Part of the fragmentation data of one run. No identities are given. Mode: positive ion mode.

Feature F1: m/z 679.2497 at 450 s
337.1043=631
338.1091=85
339.1057=30
365.1367=999
366.1432=277
367.1365=50

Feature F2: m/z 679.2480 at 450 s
337.1015=533
338.1098=93
365.0483=48
365.1349=999
366.1427=273
367.1412=38

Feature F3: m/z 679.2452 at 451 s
337.1046=565
338.1055=135
365.1359=999
366.1419=274
367.1393=32

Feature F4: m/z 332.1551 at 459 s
105.0162=214
113.1349=129
149.0610=999
150.0662=319
151.0644=136
264.1273=188
279.1737=160
312.1867=113
313.2831=116
315.1147=121
315.1603=82
316.1247=167
330.1891=118

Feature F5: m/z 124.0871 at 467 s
123.0980=103
123.9647=71
124.0372=146
124.0864=999

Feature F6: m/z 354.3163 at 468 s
117.0704=167
223.0254=131
233.0822=187
264.0442=134
295.2417=139
295.2818=139
313.2863=360
314.2839=139
331.2280=141
331.3026=999
332.3085=221
333.3051=139
349.3163=118
350.3057=123

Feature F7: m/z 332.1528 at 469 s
106.0422=158
149.0606=999
149.1349=46
150.0585=290
185.0947=92
273.1821=155
321.1471=46

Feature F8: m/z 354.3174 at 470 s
80.9197=161
145.0976=216
199.1705=100
207.1503=185
227.1396=55
272.2420=200
313.3037=173
314.2772=100
331.2509=146
331.3002=999
332.3068=264
349.3116=134
354.3188=659

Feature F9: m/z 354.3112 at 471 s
141.1732=198
147.0777=171
233.0519=153
249.8281=174
313.2848=156
314.3025=129
325.0220=162
331.2613=114
331.3058=999
332.2383=237
332.2937=279
333.3231=129
349.2122=156
350.8100=114

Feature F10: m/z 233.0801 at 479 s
233.0299=198
233.0809=999

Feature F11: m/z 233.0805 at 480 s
232.1286=59
232.1703=54
233.0187=142
233.0479=43
233.0809=999

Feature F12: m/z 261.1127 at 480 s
111.8609=23
261.1136=999

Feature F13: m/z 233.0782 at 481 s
212.3533=104
233.0795=999

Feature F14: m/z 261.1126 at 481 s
190.7977=35
192.0720=80
239.1182=127
261.1130=999

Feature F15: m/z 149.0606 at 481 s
106.0382=130
109.0751=155
149.0608=999

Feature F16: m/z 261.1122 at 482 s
218.8770=115
261.1156=999

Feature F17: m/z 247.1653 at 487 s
124.0252=149
124.0856=999
125.0463=60
125.0924=190
189.0493=115
189.1192=149
200.9826=73
204.1045=143
205.1026=172
206.1423=136
207.1472=146

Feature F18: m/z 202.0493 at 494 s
159.9538=130
202.0511=999

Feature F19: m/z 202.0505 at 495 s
132.1005=999
159.9666=631
176.0973=565
183.1490=460

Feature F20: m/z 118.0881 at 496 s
117.9360=217
118.0876=999
118.1208=217

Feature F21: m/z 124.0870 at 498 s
123.8111=16
124.0449=67
124.0875=999
124.1328=8
124.5203=25

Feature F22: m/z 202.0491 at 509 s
118.6549=23
202.0519=999

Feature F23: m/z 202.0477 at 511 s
183.1400=169
184.1069=169
202.0479=999

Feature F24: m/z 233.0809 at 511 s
191.1738=999

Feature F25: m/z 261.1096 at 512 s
148.9403=176
207.0860=133
261.1132=999

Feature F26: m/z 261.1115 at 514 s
194.2363=130
261.1106=999

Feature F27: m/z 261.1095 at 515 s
193.1204=999

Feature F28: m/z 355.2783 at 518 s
216.0495=123
230.1424=91
263.0384=94
313.3176=27
314.3080=116
338.2365=109
353.2673=96
355.2796=999

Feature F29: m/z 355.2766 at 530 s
85.0987=999
297.1795=580

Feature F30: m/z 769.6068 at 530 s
117.0921=42
175.1162=28
175.1357=34
233.1704=34
282.1870=23
291.2158=32
337.1125=20
389.2620=27
447.2974=22
563.4020=18
570.3982=18
766.6069=19
766.6721=21
769.6179=999

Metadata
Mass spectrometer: maXis
This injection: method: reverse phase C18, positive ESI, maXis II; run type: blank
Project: Postmortem interval prediction using metabolomics - Soil samples during body decomposition
